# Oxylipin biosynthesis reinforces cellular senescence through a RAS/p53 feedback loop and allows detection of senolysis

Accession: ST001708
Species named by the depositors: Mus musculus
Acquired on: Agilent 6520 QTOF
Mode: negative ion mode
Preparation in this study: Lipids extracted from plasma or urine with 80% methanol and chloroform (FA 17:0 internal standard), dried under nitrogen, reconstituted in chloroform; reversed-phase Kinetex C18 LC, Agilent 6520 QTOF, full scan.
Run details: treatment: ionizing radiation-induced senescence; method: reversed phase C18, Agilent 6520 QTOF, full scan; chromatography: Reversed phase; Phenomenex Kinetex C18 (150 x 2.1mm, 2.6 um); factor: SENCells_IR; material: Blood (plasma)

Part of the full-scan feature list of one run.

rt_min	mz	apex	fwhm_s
13.23	966.000	1.2e3	97
13.23	761.569	9.6e2	9
13.23	603.258	9.6e2	15
13.23	680.040	9.2e2	12
13.23	983.017	8.9e2	20
13.25	715.511	1.6e3	65
13.25	746.610	1.1e3	8
13.26	155.069	7.8e2	11
13.28	213.148	2.0e3	11
13.28	319.136	1.4e3	17
13.28	417.320	9.7e2	79
13.30	227.990	1.0e3	7
13.30	776.541	9.2e2	12
13.30	153.092	7.6e2	8
13.32	127.075	7.8e2	7
13.33	776.549	1.4e3	27
13.33	218.934	1.0e3	15
13.35	87.045	1.3e3	41
13.37	79.959	9.1e2	18
13.38	747.517	1.7e3	63
13.42	728.533	7.6e2	17
13.43	631.263	9.0e2	12
13.45	428.222	1.1e3	13
13.47	96.961	7.5e2	42
13.48	193.089	9.1e2	9
13.50	268.955	1.0e3	12
13.50	841.967	7.6e2	89
13.52	116.972	7.9e2	29
13.53	143.108	2.1e3	11
13.53	487.197	1.3e3	18
13.53	865.577	1.1e3	22
13.55	365.119	1.6e3	17
13.55	362.941	1.2e3	46
13.57	139.076	1.2e3	48
13.57	137.093	1.1e3	7
13.57	702.506	1.1e3	9
13.57	115.039	8.0e2	49
13.58	255.151	1.2e3	6
13.58	505.200	1.1e3	15
13.60	127.040	1.8e3	35
13.60	169.087	1.1e3	18
13.60	153.091	1.0e3	21
13.60	89.025	8.9e2	31
13.60	141.089	8.2e2	29
13.60	99.008	7.7e2	27
13.62	87.009	1.8e3	13
13.62	125.060	1.7e3	27
13.62	141.051	1.1e3	7
13.62	172.940	8.0e2	30
13.64	309.171	1.8e3	5
13.64	329.173	1.3e3	7
13.64	615.260	9.6e2	18
13.64	201.121	7.8e2	7
13.65	93.034	1.4e3	19
13.65	177.094	8.8e2	7
13.67	135.077	8.9e2	12
13.67	153.054	7.8e2	9
13.69	501.208	1.1e3	12
13.69	253.143	8.9e2	11
13.70	111.044	1.1e3	69
13.70	195.135	1.1e3	8
13.70	95.049	8.7e2	48
13.72	123.081	1.0e3	28
13.72	155.071	8.5e2	15
13.72	167.071	7.9e2	19
13.74	223.133	1.2e3	12
13.74	580.949	1.1e3	7
13.79	498.917	8.8e2	16
13.84	309.171	1.6e3	21
13.84	271.134	1.5e3	23
13.84	983.024	1.0e3	25
13.84	443.239	8.8e2	7
13.90	172.941	9.2e2	20
13.92	1055.946	1.5e3	103
13.94	429.154	1.1e3	7
13.96	268.954	9.4e2	20
13.96	322.208	8.0e2	17
13.99	375.180	1.1e3	6
14.01	111.044	9.5e2	23
14.01	169.159	9.1e2	13
14.02	176.987	9.5e2	17
14.07	121.030	7.8e2	25
14.12	249.964	1.3e3	36
14.14	445.190	2.1e3	15
14.14	362.945	1.1e3	7
14.14	603.270	8.0e2	12
14.22	169.086	8.2e2	14
14.24	396.247	2.2e3	20
14.24	216.934	1.4e3	16
14.24	218.933	1.2e3	12
14.29	431.218	1.3e3	13
14.31	153.092	7.6e2	10
14.34	362.944	1.1e3	16
14.34	599.271	8.6e2	21
14.36	195.140	2.0e3	6
14.39	223.131	1.2e3	7
14.39	213.146	1.2e3	6
14.43	277.178	1.4e3	14
14.43	179.140	1.4e3	17
14.44	430.974	2.0e3	10
14.44	494.971	2.0e3	12
14.46	109.065	1.2e3	26
14.46	191.108	8.1e2	33
14.48	207.140	1.1e3	9
14.49	240.132	1.7e3	10
14.49	309.171	1.2e3	18
14.51	291.160	1.3e3	22
14.53	141.091	7.7e2	13
14.54	369.200	1.2e3	15
14.54	966.000	1.1e3	99
14.56	393.228	2.1e3	18
14.56	196.142	1.3e3	22
14.56	139.039	1.0e3	29
14.56	1036.996	9.4e2	9
14.58	141.052	9.9e2	25
14.59	218.932	9.8e2	35
14.59	620.165	9.7e2	12
14.59	498.915	8.6e2	11
14.63	93.034	9.3e2	40
14.63	125.096	7.6e2	19
14.65	375.105	8.2e2	19
14.65	357.205	7.7e2	10
14.66	285.149	1.7e3	6
14.66	172.942	8.1e2	29
14.68	155.070	1.1e3	21
14.71	111.080	1.3e3	30
14.75	215.162	1.5e3	7
14.80	293.173	2.0e3	19
14.81	277.181	1.2e3	12
14.81	193.158	1.1e3	15
14.83	1055.952	1.4e3	18
14.85	101.003	1.5e3	106
14.85	194.083	8.6e2	9
14.86	355.171	1.7e3	19
14.86	158.127	1.7e3	23
14.86	385.181	1.0e3	23
14.86	125.095	9.8e2	27
14.88	141.091	1.2e3	5
14.88	172.941	8.6e2	15
14.90	281.247	1.4e3	76
14.90	733.334	1.0e3	12
14.90	1036.989	9.8e2	22
14.90	415.214	9.0e2	12
14.91	253.180	8.0e2	7
14.97	299.165	2.1e3	14
14.97	139.075	1.1e3	46
14.97	157.084	1.0e3	9
14.98	297.153	1.3e3	14
14.98	153.091	1.2e3	31
14.98	127.073	9.5e2	18
14.98	153.054	7.5e2	13
15.00	327.206	1.1e3	12
15.00	569.275	1.1e3	15
15.00	599.280	1.1e3	24
15.00	101.006	1.0e3	5
15.00	717.334	1.0e3	18
15.00	659.294	9.7e2	15
15.02	249.963	1.5e3	45
15.02	99.010	8.4e2	24
15.03	89.025	1.0e3	49
15.05	459.208	1.6e3	11
15.05	476.226	1.2e3	12
15.05	450.177	1.0e3	12
15.05	194.081	9.0e2	10
15.05	417.322	8.6e2	15
15.05	121.031	8.4e2	23
15.05	755.350	8.3e2	12
15.05	759.352	7.7e2	12
15.08	96.961	1.8e3	15
15.08	243.147	1.1e3	16
15.10	715.342	1.2e3	15
15.10	719.334	1.1e3	15
15.10	498.916	1.1e3	37
15.10	735.344	1.0e3	8
15.10	983.020	9.9e2	71
15.10	753.348	9.3e2	19
15.12	297.156	1.7e3	19
15.12	480.970	1.1e3	9
15.13	268.955	1.2e3	87
15.13	1055.940	1.0e3	16
15.15	353.201	2.3e3	13
15.15	689.333	1.0e3	12
15.15	841.966	8.1e2	37
15.15	887.456	8.0e2	6
15.17	83.012	2.3e3	18
15.17	465.353	1.7e3	12
15.17	115.039	1.4e3	13
15.17	141.054	1.3e3	22
15.17	281.243	1.0e3	12
15.17	145.052	8.9e2	44
15.17	155.072	8.7e2	26
15.17	299.160	8.5e2	6
15.18	181.159	2.1e3	16
15.18	115.076	1.9e3	12
15.18	343.185	1.3e3	14
15.18	157.086	1.0e3	9
15.18	139.110	1.0e3	13
15.18	221.156	9.9e2	24
15.20	627.304	1.0e3	15
15.20	764.359	9.4e2	12
15.20	803.404	8.0e2	11
15.22	263.163	2.0e3	5
15.22	268.196	1.0e3	18
15.22	141.087	9.1e2	8
15.23	83.050	1.2e3	46
15.23	342.092	9.4e2	11
15.23	137.096	7.5e2	11
15.25	622.167	1.7e3	15
15.25	587.280	1.2e3	12
15.25	216.935	1.0e3	13
15.27	195.137	1.3e3	10
15.27	211.130	8.2e2	11
15.29	127.073	1.1e3	16
15.34	156.958	1.9e3	6
15.34	82.962	1.3e3	7
15.35	335.222	2.1e3	27
15.35	403.177	1.5e3	7
15.35	213.149	1.2e3	20
15.35	258.183	1.1e3	6
15.35	239.132	1.0e3	18
15.35	729.341	9.9e2	15
15.37	317.212	2.1e3	16
15.37	134.977	1.7e3	7
15.37	311.169	1.2e3	7
15.39	169.088	8.4e2	17
15.39	123.081	7.6e2	19
15.40	311.974	1.1e3	15
15.40	457.151	1.1e3	10
15.40	258.178	1.0e3	10
15.40	417.321	9.9e2	18
15.40	338.205	9.6e2	14
15.44	500.281	2.2e3	9
15.45	631.279	1.0e3	12
15.45	719.337	8.4e2	15
15.47	327.232	1.5e3	10
15.47	525.280	1.1e3	5
15.47	227.173	1.0e3	8
15.47	195.139	8.6e2	10
15.49	287.200	1.6e3	17
15.49	268.953	1.1e3	21
15.49	127.072	8.9e2	6
15.50	280.199	2.1e3	21
15.50	362.943	1.1e3	18
15.50	361.196	1.0e3	13
15.50	799.390	7.8e2	13
15.50	667.308	7.7e2	12
15.52	267.188	1.5e3	7
15.54	287.202	1.1e3	8
15.55	275.165	1.3e3	20
15.55	331.185	1.2e3	6
15.55	341.221	9.8e2	6
15.55	713.335	9.1e2	12
15.55	733.339	9.1e2	24
15.57	217.194	8.7e2	9
15.59	93.035	1.1e3	21
15.59	89.025	1.1e3	41
15.61	213.147	1.2e3	9
15.61	1036.990	9.5e2	33
15.61	225.147	9.5e2	9
15.61	731.335	8.7e2	15
15.61	378.917	7.9e2	11
15.62	261.186	1.1e3	13
15.62	179.106	9.2e2	8
15.64	1055.954	1.2e3	9
15.66	393.161	1.0e3	9
15.69	85.065	7.9e2	71
15.69	133.060	7.8e2	15
15.69	143.070	7.6e2	5
15.71	709.943	8.4e2	37
15.71	687.338	8.1e2	18
15.72	309.174	1.3e3	6
15.72	125.060	8.7e2	68
15.74	345.207	9.6e2	8
15.76	365.118	1.0e3	17
15.76	200.120	8.1e2	36
15.77	249.152	1.3e3	10
15.77	301.173	7.9e2	9
15.79	1055.945	1.6e3	17
15.79	85.030	1.4e3	62
15.79	109.065	8.8e2	15
15.79	447.139	7.8e2	19
15.81	285.030	1.1e3	36
15.81	705.341	8.1e2	15
15.82	127.073	1.0e3	52
15.84	141.053	1.2e3	30
15.86	478.192	1.4e3	8
15.86	338.204	1.3e3	9
15.86	281.248	1.3e3	11
15.86	247.168	1.2e3	19
15.86	417.317	7.9e2	12
15.87	723.134	2.1e3	12
15.87	197.963	1.9e3	39
15.87	170.944	1.7e3	35
15.87	153.091	1.2e3	29
15.87	125.095	8.5e2	7
15.87	99.008	8.1e2	21
15.91	478.199	1.2e3	5
15.91	249.148	9.9e2	9
15.91	365.121	9.7e2	14
15.91	757.365	8.9e2	12
15.96	339.204	1.2e3	12
15.96	719.343	1.1e3	33
15.96	341.219	8.4e2	13
15.99	253.149	9.2e2	15
16.01	536.205	1.4e3	18
16.01	477.202	1.3e3	13
16.01	669.165	1.2e3	20
16.01	605.275	7.7e2	12
16.04	139.075	1.5e3	14
16.04	141.090	1.0e3	13
16.06	441.133	1.7e3	12
16.06	617.274	1.3e3	15
16.06	157.121	9.2e2	13
16.08	746.508	1.0e3	7
16.08	155.106	7.9e2	9
16.09	305.213	8.3e2	22
16.11	552.273	2.0e3	8
16.13	268.955	1.0e3	42
16.16	478.292	2.2e3	5
16.16	715.349	9.7e2	11
16.16	441.263	7.7e2	7
16.19	355.173	1.5e3	16
16.19	145.050	8.1e2	37
16.21	477.194	1.4e3	12
16.21	731.345	1.2e3	21
16.21	216.934	1.0e3	19
16.21	770.860	9.7e2	8
16.21	705.356	8.6e2	12
16.23	257.159	2.2e3	8
16.24	195.139	7.8e2	9
16.24	335.165	7.8e2	16
16.26	311.217	1.4e3	11
16.26	249.963	1.1e3	45
16.26	735.352	1.0e3	12
16.26	749.352	9.0e2	10
16.30	249.184	1.9e3	19
16.30	141.050	1.0e3	12
16.30	371.142	8.2e2	12
16.30	267.178	8.1e2	14
16.30	337.206	8.1e2	8
16.31	1036.995	9.3e2	48
16.33	123.081	8.6e2	25
16.35	169.086	1.0e3	49
16.38	139.077	1.4e3	14
16.40	109.066	8.2e2	36
16.41	229.177	1.6e3	8
16.41	285.033	1.3e3	24
16.41	321.180	1.3e3	16
16.41	680.035	9.6e2	30
16.41	272.231	8.2e2	19
16.45	141.054	1.4e3	16
16.46	326.188	9.7e2	10
16.46	199.168	7.5e2	26
16.50	197.963	1.5e3	51
16.50	153.093	1.2e3	9
16.50	200.958	8.5e2	32
16.51	120.039	2.3e3	656
16.51	717.349	1.2e3	17
16.51	231.135	1.1e3	10
16.51	747.340	8.2e2	12
16.55	170.944	1.7e3	68
16.55	96.958	1.1e3	6
16.56	293.183	2.1e3	4
16.56	532.926	1.6e3	18
16.56	281.244	1.1e3	7
16.56	764.594	7.7e2	23
16.58	75.009	9.7e2	21
16.60	464.313	2.1e3	10
16.60	465.307	7.9e2	7
16.62	325.233	1.7e3	15
16.63	141.051	1.4e3	18
16.63	157.086	9.8e2	29
16.63	137.097	8.2e2	15
16.65	125.059	9.8e2	23
16.65	125.094	8.6e2	19
16.67	681.332	7.9e2	15
16.70	841.967	7.9e2	78
16.72	295.227	1.4e3	16
16.72	216.934	1.2e3	25
16.72	733.346	9.4e2	29
16.75	127.072	1.0e3	5
16.75	401.196	9.2e2	8
16.77	185.186	2.1e3	5
16.77	717.338	1.2e3	12
16.77	697.347	1.0e3	12
16.77	417.319	9.3e2	21
16.78	1122.019	8.9e2	107
16.80	257.168	1.3e3	5
16.82	270.213	1.1e3	7
16.82	689.346	1.0e3	21
16.82	399.227	9.1e2	15
16.82	378.919	8.3e2	19
16.82	357.208	7.9e2	17
16.83	101.003	1.3e3	115
16.83	116.972	7.6e2	27
16.85	139.076	1.7e3	32
16.85	282.250	8.0e2	13
16.87	249.964	1.2e3	32
16.87	603.289	9.8e2	15
16.87	625.322	9.3e2	15
